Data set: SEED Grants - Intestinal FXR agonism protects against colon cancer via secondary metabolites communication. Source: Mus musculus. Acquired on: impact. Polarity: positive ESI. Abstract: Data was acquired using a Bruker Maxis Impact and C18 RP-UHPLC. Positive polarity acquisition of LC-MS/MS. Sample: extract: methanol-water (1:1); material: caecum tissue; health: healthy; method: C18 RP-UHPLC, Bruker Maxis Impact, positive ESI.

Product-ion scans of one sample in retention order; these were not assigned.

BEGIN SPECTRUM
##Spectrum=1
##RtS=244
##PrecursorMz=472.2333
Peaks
344.1654  21
184.1055  146
183.1022  999
182.0956  128
166.0744  21
END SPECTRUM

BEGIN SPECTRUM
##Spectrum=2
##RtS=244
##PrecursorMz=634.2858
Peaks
632.3955  70
345.1555  214
327.1490  67
309.1333  165
249.1130  217
226.1156  181
225.1126  999
224.1105  120
207.1027  668
206.0943  114
197.1156  78
184.1050  193
183.1022  847
182.0947  84
END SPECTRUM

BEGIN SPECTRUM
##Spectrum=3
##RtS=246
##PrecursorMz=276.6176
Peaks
205.1092  49
200.1065  113
197.1143  207
196.1074  56
190.0553  56
184.1060  216
183.1018  999
182.0939  287
181.0886  111
156.0796  52
148.0938  54
134.0120  53
131.0055  67
119.0739  78
END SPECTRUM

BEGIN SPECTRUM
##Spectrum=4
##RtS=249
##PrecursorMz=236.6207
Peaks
199.0729  224
190.0486  21
184.1062  202
183.1033  999
182.0960  222
181.0878  44
174.0527  24
168.0800  47
167.0786  77
166.0746  231
165.0722  78
163.0623  27
162.0587  22
END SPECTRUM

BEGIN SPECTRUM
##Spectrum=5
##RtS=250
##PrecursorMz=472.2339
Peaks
184.1055  134
183.1024  999
182.0961  145
END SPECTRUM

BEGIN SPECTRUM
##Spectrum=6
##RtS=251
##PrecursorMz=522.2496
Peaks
522.2494  999
267.1244  11
266.1180  36
265.1095  11
235.1312  71
234.1259  452
233.1194  211
232.1125  27
212.1374  10
211.1372  10
END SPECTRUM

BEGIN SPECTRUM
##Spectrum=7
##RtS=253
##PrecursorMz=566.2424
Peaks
440.2801  21
212.1371  164
211.1338  999
210.1273  107
197.1185  34
END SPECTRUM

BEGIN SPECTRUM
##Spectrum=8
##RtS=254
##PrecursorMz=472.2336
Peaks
184.1062  151
183.1025  999
182.0958  103
END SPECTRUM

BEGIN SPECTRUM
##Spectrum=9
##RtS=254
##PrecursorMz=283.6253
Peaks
214.1217  39
213.1460  28
212.1375  56
211.1342  154
199.1259  26
198.1216  179
197.1181  999
196.1123  137
183.1035  34
158.0908  36
121.0513  26
119.0741  28
104.0603  22
98.0570  28
END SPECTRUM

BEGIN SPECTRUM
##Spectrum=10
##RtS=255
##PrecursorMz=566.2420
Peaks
440.2770  21
278.0758  27
277.0749  182
212.1369  152
211.1338  999
210.1275  141
197.1178  70
196.1098  71
195.1035  133
END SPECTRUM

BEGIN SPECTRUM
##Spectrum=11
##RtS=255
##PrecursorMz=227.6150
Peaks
226.0877  80
200.0751  104
199.0772  153
184.1081  111
183.1009  999
182.0930  281
181.0929  57
172.0416  94
167.0796  83
166.0740  291
155.0656  73
144.0433  68
116.0472  71
103.0589  62
END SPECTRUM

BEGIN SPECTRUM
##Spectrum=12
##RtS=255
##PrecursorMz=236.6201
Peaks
199.0736  81
184.1061  181
183.1024  999
182.0949  166
181.0882  82
174.0535  35
172.0396  94
168.0818  32
167.0806  42
166.0759  195
165.0705  37
146.0598  41
144.0437  68
116.0491  54
END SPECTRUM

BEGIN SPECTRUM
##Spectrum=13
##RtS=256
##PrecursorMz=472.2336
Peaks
184.1058  134
183.1023  999
182.0959  108
END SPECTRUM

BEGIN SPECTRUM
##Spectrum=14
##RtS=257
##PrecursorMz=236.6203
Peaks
199.0740  71
198.0675  28
184.1071  207
183.1022  999
182.0965  147
181.0880  73
174.0535  31
172.0391  83
167.0797  39
166.0753  160
165.0705  39
146.0595  39
144.0458  66
116.0481  45
END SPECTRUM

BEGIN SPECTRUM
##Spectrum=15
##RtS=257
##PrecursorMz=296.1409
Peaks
231.1553  41
230.1551  221
198.1225  175
197.1182  999
196.1104  87
184.1077  23
183.1018  192
182.0951  130
181.0860  42
120.0796  100
END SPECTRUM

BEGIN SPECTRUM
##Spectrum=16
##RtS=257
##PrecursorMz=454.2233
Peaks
452.3003  45
347.6631  48
332.2357  49
284.1368  41
240.1318  49
213.0673  56
184.1014  102
184.0608  42
183.1021  999
182.0979  217
173.1139  41
170.0641  55
118.9962  41
110.0617  46
END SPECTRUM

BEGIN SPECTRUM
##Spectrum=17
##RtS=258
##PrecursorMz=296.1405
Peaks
230.1572  172
211.1003  74
207.1034  38
198.1204  189
197.1511  42
197.1184  999
196.1100  129
184.1059  38
183.1036  313
182.0967  159
181.0894  68
155.0835  76
145.1007  53
120.0791  55
END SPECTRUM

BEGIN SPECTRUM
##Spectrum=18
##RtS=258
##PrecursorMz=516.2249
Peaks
323.2319  27
233.1127  20
212.1372  200
212.1008  113
211.1333  717
211.0974  999
210.1284  112
210.0925  42
197.1183  131
196.1112  28
184.0843  39
183.1025  141
167.0246  20
150.0552  22
END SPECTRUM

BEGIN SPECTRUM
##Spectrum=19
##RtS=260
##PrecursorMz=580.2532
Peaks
580.2565  999
563.2460  155
562.2438  375
561.2365  59
501.2751  45
500.2641  184
292.1269  88
291.1214  93
274.1231  127
212.1385  126
211.1329  706
211.0965  61
210.1281  47
183.1017  87
END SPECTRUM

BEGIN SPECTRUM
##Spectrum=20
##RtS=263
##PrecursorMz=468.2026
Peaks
184.1064  104
183.1023  999
182.0952  119
139.0496  46
END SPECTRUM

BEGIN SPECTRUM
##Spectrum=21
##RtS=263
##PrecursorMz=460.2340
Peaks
445.2461  47
369.0975  49
281.1127  53
212.1006  49
211.1393  51
211.0974  400
210.0909  116
198.1238  162
197.1176  999
196.1120  107
184.1054  74
184.0883  68
183.1037  273
174.1146  62
END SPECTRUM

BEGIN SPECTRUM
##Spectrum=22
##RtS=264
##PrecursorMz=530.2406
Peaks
411.2740  72
290.1337  64
273.1252  62
241.1529  88
226.1198  109
225.1130  999
224.1055  183
211.0977  78
184.1043  81
184.0890  67
183.1032  375
182.0945  92
156.0766  59
110.0694  67
END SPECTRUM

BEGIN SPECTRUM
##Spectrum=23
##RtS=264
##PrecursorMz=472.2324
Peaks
184.1073  139
183.1026  999
182.0961  111
END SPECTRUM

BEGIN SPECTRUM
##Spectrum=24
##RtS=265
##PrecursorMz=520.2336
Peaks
520.2304  860
518.2692  160
503.4169  238
503.3885  122
485.3713  140
414.3401  171
234.1256  410
233.1192  379
212.1375  587
212.1007  194
211.1344  999
211.0972  282
197.1173  356
183.1028  645
END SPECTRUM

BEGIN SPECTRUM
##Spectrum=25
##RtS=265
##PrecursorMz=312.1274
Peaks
278.0685  53
230.1554  96
212.1409  56
211.1347  42
198.1232  203
197.1189  999
196.1129  202
183.1012  111
182.0967  187
181.0896  50
155.0820  47
146.0607  50
120.0819  63
93.0703  40
END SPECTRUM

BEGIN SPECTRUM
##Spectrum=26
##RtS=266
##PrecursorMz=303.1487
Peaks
286.1573  34
230.1535  39
213.1426  27
212.1391  127
211.1338  458
210.1262  36
198.1212  170
197.1183  999
196.1113  155
195.1027  27
183.1056  44
158.0949  34
120.0789  46
119.0732  79
END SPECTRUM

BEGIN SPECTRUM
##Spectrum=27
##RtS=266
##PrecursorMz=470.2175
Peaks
184.1060  104
183.1024  999
182.0968  116
END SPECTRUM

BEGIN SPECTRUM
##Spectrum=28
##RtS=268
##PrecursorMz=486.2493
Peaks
198.1214  148
197.1181  999
196.1118  108
END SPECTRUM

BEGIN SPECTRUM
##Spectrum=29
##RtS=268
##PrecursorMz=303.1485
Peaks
286.1593  58
230.1541  76
212.1400  140
211.1333  511
210.1275  82
199.1232  24
198.1225  167
197.1179  999
196.1114  168
184.1095  31
183.1028  60
158.0961  30
120.0797  24
119.0719  58
END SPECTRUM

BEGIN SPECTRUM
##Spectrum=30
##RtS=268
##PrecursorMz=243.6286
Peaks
198.1235  110
197.1181  393
196.1098  91
184.1064  188
183.1024  999
182.0964  249
181.0857  75
171.1008  22
169.0864  38
156.0790  22
155.0837  32
147.0422  29
146.0597  48
117.0559  22
END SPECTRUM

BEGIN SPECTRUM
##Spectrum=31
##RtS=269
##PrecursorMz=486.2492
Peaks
198.1218  130
197.1180  999
196.1118  142
END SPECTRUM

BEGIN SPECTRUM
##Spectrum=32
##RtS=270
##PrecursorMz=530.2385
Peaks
226.1156  149
225.1132  999
224.1064  90
184.0868  75
183.1030  280
182.0950  29
END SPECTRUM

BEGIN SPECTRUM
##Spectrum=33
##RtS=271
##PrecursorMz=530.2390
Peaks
227.1207  21
226.1161  128
225.1132  999
224.1066  115
184.0870  80
183.1027  255
182.0973  41
END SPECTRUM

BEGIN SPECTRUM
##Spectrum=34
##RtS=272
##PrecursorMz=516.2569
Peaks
513.1290  83
226.1062  65
226.0876  62
225.1102  79
212.1383  269
212.1030  73
211.1330  999
211.0961  664
210.1281  162
210.0917  147
197.1191  352
150.0584  56
149.0155  56
110.0710  59
END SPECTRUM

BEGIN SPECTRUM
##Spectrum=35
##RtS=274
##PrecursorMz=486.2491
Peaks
198.1212  144
197.1180  999
196.1117  117
END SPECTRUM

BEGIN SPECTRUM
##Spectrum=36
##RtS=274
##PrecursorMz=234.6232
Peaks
200.1039  100
198.1183  122
197.1186  674
196.1093  113
184.1072  119
183.1019  999
183.0773  66
182.0939  211
177.0723  100
172.0420  170
167.0769  64
129.0675  60
116.0551  77
91.0473  63
END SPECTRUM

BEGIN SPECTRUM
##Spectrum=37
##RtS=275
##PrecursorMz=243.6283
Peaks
200.1058  92
198.1220  200
197.1180  999
196.1113  115
184.1062  151
183.1023  939
182.0950  243
181.0858  67
172.0391  250
170.0784  58
144.0441  127
116.0485  83
99.0629  79
91.0471  46
END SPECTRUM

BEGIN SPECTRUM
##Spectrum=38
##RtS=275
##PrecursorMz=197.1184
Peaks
197.1179  999
195.1000  119
182.0958  509
181.0863  269
180.0793  47
169.0760  52
168.0863  63
166.0803  97
156.0836  44
155.0831  634
154.0801  176
153.0666  72
129.0671  71
107.0466  47
END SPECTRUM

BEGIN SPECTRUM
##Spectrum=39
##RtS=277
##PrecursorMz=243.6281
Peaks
200.1064  66
198.1191  59
197.1185  687
196.1132  217
184.1046  284
183.1020  999
182.0950  310
181.0886  106
172.0404  102
166.0774  69
146.0562  53
144.0441  111
134.0628  59
117.0566  51
END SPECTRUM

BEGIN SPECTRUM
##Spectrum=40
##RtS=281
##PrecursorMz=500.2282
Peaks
212.1008  130
211.0973  999
210.0909  102
184.0868  55
183.1027  82
END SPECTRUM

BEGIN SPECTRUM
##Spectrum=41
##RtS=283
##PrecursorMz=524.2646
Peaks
524.2635  687
522.2507  609
426.1823  56
425.1794  69
424.1775  141
411.2159  56
397.1846  167
396.1830  617
266.1153  63
236.1395  375
235.1335  999
234.1258  627
233.1195  76
220.1110  103
END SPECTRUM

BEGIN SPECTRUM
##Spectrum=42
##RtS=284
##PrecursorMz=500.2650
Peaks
500.2646  194
212.1374  155
211.1339  999
211.0984  36
210.1276  115
198.1217  56
197.1180  400
196.1118  61
END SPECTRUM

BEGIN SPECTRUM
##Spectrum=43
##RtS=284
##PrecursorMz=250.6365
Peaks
226.1218  23
212.1396  91
211.1322  111
210.1227  26
198.1193  151
197.1181  999
196.1122  137
183.0977  42
182.0932  56
181.0850  30
164.0582  22
163.0632  49
155.0865  27
END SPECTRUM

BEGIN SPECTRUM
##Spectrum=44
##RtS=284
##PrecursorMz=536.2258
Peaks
536.2264  999
362.2265  83
263.0551  140
227.1171  68
226.1139  188
225.1127  426
224.1128  47
212.1006  54
211.0960  226
198.1225  124
197.1184  380
185.1082  64
184.1069  59
183.1033  389
END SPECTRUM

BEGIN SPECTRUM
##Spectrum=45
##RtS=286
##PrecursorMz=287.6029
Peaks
282.0275  483
264.0248  133
246.0089  61
238.0367  77
228.9984  31
227.9938  63
220.0327  33
212.0989  141
211.0974  999
210.0893  144
184.0870  55
183.1009  329
181.0848  35
107.0858  30
END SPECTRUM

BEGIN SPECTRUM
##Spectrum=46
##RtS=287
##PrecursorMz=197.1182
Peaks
197.1179  999
183.1009  61
182.0946  517
181.0871  260
180.0863  47
178.0771  38
167.0789  84
166.0757  199
165.0715  64
156.0873  51
155.0837  801
154.0760  326
153.0686  36
129.0711  65
END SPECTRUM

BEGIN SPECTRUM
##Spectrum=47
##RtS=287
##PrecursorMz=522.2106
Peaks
522.2108  245
503.3829  73
485.3723  132
339.2675  39
237.1152  61
236.1400  275
236.1088  51
235.1344  999
234.1308  130
225.1131  41
220.1100  119
211.0980  66
147.1150  45
129.1009  57
END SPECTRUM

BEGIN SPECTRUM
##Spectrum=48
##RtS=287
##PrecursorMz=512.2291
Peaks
414.2706  34
413.2656  77
290.1516  26
255.1230  26
226.1172  131
225.1129  999
224.1064  103
184.0871  84
183.1023  285
182.0961  37
END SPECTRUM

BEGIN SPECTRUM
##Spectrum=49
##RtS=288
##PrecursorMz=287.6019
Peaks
282.0291  237
246.0087  69
215.1217  104
212.1075  82
211.0971  999
211.0565  67
210.1003  133
200.0609  92
199.0258  67
192.0813  67
184.0857  284
183.1026  280
176.0182  67
105.0708  74
END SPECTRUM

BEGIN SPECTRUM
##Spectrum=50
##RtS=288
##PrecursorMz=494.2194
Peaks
371.1778  91
358.1552  38
225.1122  226
224.1030  44
211.1328  999
211.0972  126
210.1267  367
208.0952  41
197.1191  161
195.0962  39
192.1021  49
184.1044  45
183.1022  107
140.0657  37
END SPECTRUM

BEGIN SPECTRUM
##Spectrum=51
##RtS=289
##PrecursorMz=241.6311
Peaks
212.1394  154
211.1343  145
198.1241  168
197.1182  999
196.1095  221
183.1044  229
182.0975  129
166.0714  91
163.0626  123
144.0414  77
130.0801  94
124.0816  70
99.0589  90
98.0562  113
END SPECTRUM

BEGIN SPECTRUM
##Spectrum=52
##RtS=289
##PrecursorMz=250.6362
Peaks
214.1212  46
212.1375  72
211.1343  296
198.1220  145
197.1183  999
196.1115  123
195.1035  44
183.1037  34
182.0956  45
172.0396  72
166.0738  46
163.0632  36
106.0705  156
98.0544  241
END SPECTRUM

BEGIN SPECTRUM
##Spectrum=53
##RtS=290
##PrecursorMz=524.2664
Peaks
524.2651  493
522.2357  21
268.1348  34
237.1143  22
236.1394  264
235.1341  999
234.1275  151
225.1134  44
220.1094  89
219.1039  31
197.1163  25
183.0994  22
118.0867  21
END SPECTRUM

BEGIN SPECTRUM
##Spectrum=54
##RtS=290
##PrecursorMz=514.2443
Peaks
226.1163  147
225.1131  999
224.1065  97
184.0870  62
183.1024  254
182.0962  29
END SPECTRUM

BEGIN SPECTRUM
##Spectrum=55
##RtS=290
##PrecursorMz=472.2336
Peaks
184.1054  129
183.1022  999
182.0964  115
END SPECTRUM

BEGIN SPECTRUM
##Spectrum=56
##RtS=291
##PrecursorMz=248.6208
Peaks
212.1434  114
211.1373  203
210.1302  91
198.1224  131
197.1185  999
196.1127  114
183.1039  113
182.0967  89
172.0404  138
170.1020  92
165.0684  104
156.0900  79
106.0691  102
98.0542  226
END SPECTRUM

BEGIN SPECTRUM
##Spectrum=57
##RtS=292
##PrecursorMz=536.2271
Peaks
536.2256  999
447.2381  124
429.2334  75
374.0668  59
269.1217  51
264.0655  57
263.0601  354
226.1165  75
225.1142  225
211.1437  47
197.1180  131
183.1031  261
182.0925  66
133.1028  63
END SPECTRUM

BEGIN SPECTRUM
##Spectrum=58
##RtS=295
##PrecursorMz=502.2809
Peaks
502.2805  488
500.2655  21
487.2548  30
212.1378  177
212.0996  41
211.1337  999
211.0975  95
210.1287  72
198.1215  102
197.1183  965
196.1124  135
183.1014  26
END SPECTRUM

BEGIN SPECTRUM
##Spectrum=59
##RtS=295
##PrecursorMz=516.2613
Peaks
278.1154  27
247.1324  39
246.1268  108
245.1209  26
227.1159  22
227.0904  26
226.1169  167
225.1131  999
224.1082  113
211.1344  30
197.1173  38
184.0872  90
183.1020  231
182.0953  48
END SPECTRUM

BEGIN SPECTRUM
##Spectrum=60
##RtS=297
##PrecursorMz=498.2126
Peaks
212.1004  120
211.0974  999
210.0912  109
184.0864  57
183.1022  86
END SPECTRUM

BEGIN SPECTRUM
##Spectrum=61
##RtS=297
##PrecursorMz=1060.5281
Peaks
1060.5273  999
1058.4980  165
813.3768  78
812.3819  104
770.3661  90
558.1786  73
523.2109  294
522.2116  489
500.2264  90
285.0416  97
263.0625  108
212.0984  71
211.0963  238
183.1019  177
END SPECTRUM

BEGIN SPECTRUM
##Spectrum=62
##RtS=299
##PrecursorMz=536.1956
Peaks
265.0575  42
264.0618  129
263.0593  999
262.0534  104
197.1176  31
183.1022  40
181.0874  36
END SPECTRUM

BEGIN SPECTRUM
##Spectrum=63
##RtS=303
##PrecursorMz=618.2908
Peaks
558.0140  220
540.0045  637
498.2479  203
477.9875  255
475.9951  177
345.1554  237
309.1360  155
249.1128  172
225.1133  896
208.1065  203
207.1026  999
206.0969  148
184.1037  162
183.1022  797
END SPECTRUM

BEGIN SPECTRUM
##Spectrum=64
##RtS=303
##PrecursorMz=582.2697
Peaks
502.2179  24
294.1426  208
293.1394  999
292.1308  133
END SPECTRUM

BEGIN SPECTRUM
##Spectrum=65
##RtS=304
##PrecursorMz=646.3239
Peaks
646.3320  29
644.0042  36
629.3188  57
628.3092  144
627.3024  38
583.2792  44
484.2677  52
212.1384  99
211.1346  999
211.0971  44
210.1269  152
197.1177  43
183.1013  90
182.0996  30
END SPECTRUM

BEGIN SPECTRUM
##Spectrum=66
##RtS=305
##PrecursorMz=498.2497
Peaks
480.2429  23
445.2224  25
320.0793  21
261.1897  22
212.1374  128
211.1331  999
211.0975  78
210.1279  181
198.1219  107
197.1183  768
196.1126  140
183.1021  43
182.1013  24
END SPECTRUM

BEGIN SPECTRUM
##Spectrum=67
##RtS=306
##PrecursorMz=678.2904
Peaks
590.1173  95
478.2261  195
390.1602  164
388.1475  236
387.1461  690
362.1684  207
361.1639  999
360.1588  200
359.1468  209
333.1720  168
211.0970  108
183.1044  704
182.0998  92
151.0361  326
END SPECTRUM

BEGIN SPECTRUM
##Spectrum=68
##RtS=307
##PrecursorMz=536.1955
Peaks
264.0620  51
263.0592  402
262.0523  39
184.1061  134
183.1023  999
182.0959  98
END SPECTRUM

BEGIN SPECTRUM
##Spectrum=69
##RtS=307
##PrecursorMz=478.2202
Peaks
478.2218  999
461.3307  88
353.2466  83
335.1920  100
266.0948  105
222.0315  82
215.0790  144
201.1076  89
197.1146  121
194.1305  85
192.0992  106
184.1015  94
183.1043  219
171.1189  101
END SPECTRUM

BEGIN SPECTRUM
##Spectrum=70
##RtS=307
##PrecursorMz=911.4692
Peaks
456.2391  26
184.1056  106
183.1023  999
182.0964  106
END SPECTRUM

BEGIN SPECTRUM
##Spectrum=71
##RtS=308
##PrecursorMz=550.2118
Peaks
279.0757  47
278.0783  152
277.0746  999
276.0689  58
213.1140  26
197.1145  45
196.1101  453
195.1020  346
194.0965  46
159.0653  21
END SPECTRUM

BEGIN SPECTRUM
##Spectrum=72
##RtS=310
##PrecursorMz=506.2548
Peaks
506.2541  999
481.2429  12
267.1212  17
266.1159  54
236.1338  12
235.1296  88
234.1265  478
233.1212  89
END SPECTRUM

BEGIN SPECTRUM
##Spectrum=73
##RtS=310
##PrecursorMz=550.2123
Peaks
279.0732  56
278.0780  195
277.0752  999
276.0700  84
213.1136  40
197.1128  51
196.1095  533
195.1023  486
194.0974  27
183.1018  24
166.0788  23
END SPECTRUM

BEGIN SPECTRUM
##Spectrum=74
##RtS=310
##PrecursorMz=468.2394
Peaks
468.2376  67
340.1525  32
274.1458  39
199.0975  62
198.0922  42
197.1180  119
196.1072  198
195.1025  999
194.0974  84
183.1007  50
182.0979  26
END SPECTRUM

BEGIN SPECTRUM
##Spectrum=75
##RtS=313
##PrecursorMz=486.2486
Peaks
198.1228  106
197.1179  999
196.1117  108
183.1018  45
END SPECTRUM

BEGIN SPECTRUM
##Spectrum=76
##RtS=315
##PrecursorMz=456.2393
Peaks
184.1057  104
183.1024  999
182.0957  101
END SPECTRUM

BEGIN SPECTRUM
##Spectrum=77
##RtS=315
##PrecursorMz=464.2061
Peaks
409.1653  28
198.1212  151
197.1186  999
196.1111  78
195.1043  93
194.0990  51
183.1026  221
182.0962  62
END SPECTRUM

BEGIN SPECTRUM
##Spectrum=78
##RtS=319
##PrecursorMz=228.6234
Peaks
199.0743  181
184.1074  129
183.1022  999
182.0970  138
181.0864  106
174.0526  76
169.0884  28
167.0799  97
166.0759  336
165.0695  65
163.0623  37
147.0441  31
146.0590  31
129.0339  27
END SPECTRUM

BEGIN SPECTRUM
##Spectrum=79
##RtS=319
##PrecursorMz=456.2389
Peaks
184.1057  171
183.1027  999
182.0961  141
END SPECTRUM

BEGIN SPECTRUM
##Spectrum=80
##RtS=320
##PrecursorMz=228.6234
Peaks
200.0752  38
199.0733  198
184.1062  189
183.1023  999
182.0953  130
181.0878  78
174.0553  76
168.0809  52
167.0793  88
166.0755  368
165.0700  61
147.0437  41
146.0597  36
129.0331  36
END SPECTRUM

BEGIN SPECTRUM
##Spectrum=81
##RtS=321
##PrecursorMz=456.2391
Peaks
184.1054  124
183.1023  999
182.0959  121
END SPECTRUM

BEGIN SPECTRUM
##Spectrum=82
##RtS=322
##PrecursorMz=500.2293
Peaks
498.2525  44
457.2787  42
456.2741  123
455.2728  50
212.1376  38
212.0998  90
211.1352  146
211.0980  999
210.0903  71
198.1227  70
197.1173  319
196.1102  45
183.1037  106
182.0954  27
END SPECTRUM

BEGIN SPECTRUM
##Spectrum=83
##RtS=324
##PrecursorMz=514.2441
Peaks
257.1389  40
226.1171  132
225.1128  999
224.1061  125
184.0881  69
183.1022  300
182.0964  38
END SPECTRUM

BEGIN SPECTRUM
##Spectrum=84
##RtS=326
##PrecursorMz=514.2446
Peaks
257.1376  43
240.0665  22
226.1154  182
225.1131  999
224.1043  140
212.1368  173
211.1332  770
210.1286  67
197.1182  298
196.1131  62
185.0919  21
184.0866  73
183.1028  370
182.0957  34
END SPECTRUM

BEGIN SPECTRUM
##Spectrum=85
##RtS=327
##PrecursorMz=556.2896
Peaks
525.2689  21
524.2721  54
284.1120  29
281.1383  38
268.1638  184
267.1598  999
266.1530  111
236.1405  32
235.1320  90
211.0999  25
183.1025  41
END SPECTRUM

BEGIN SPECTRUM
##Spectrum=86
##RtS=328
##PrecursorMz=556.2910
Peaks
538.2792  104
526.2756  53
284.1211  101
268.1626  188
267.1605  999
266.1530  79
236.1453  55
235.1329  112
225.1131  47
221.1145  49
220.1095  66
211.1361  52
209.0821  60
183.1036  96
END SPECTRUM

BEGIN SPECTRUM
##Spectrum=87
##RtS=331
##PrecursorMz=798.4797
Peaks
527.2365  96
510.2103  62
509.2361  94
489.2814  43
486.2477  125
411.1709  74
410.1644  177
409.2549  101
409.1607  828
198.1205  245
197.1178  999
196.1113  170
183.1028  46
182.0975  49
END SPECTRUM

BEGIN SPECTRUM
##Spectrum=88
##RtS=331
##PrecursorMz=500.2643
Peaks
500.2637  535
387.1659  65
374.1962  118
227.1316  56
227.0902  51
213.1463  51
212.1388  210
211.1343  999
210.1295  73
198.1259  85
197.1182  724
196.1123  98
177.0797  41
128.0701  48
END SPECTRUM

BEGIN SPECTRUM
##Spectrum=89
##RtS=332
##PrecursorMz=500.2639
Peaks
500.2650  547
387.1691  70
375.1989  74
374.1976  211
227.0927  237
213.1504  68
213.0746  77
212.1381  365
211.1333  999
210.1260  72
199.0965  70
198.1239  195
197.1177  559
196.1115  121
END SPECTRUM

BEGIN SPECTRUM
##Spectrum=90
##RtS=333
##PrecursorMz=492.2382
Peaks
492.2381  999
449.3741  26
252.1017  41
222.1235  20
221.1159  91
220.1098  397
219.1042  107
218.0968  26
217.0652  19
211.0974  18
184.0852  18
183.1057  26
156.0750  40
110.0712  17
END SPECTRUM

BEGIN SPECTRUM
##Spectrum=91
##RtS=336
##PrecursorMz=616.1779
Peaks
616.1760  999
614.1830  75
559.1724  86
558.1674  206
557.1611  421
555.1785  26
543.1646  25
523.2868  35
498.1341  25
334.6501  23
276.1306  24
198.1209  31
197.1202  24
143.0697  22
END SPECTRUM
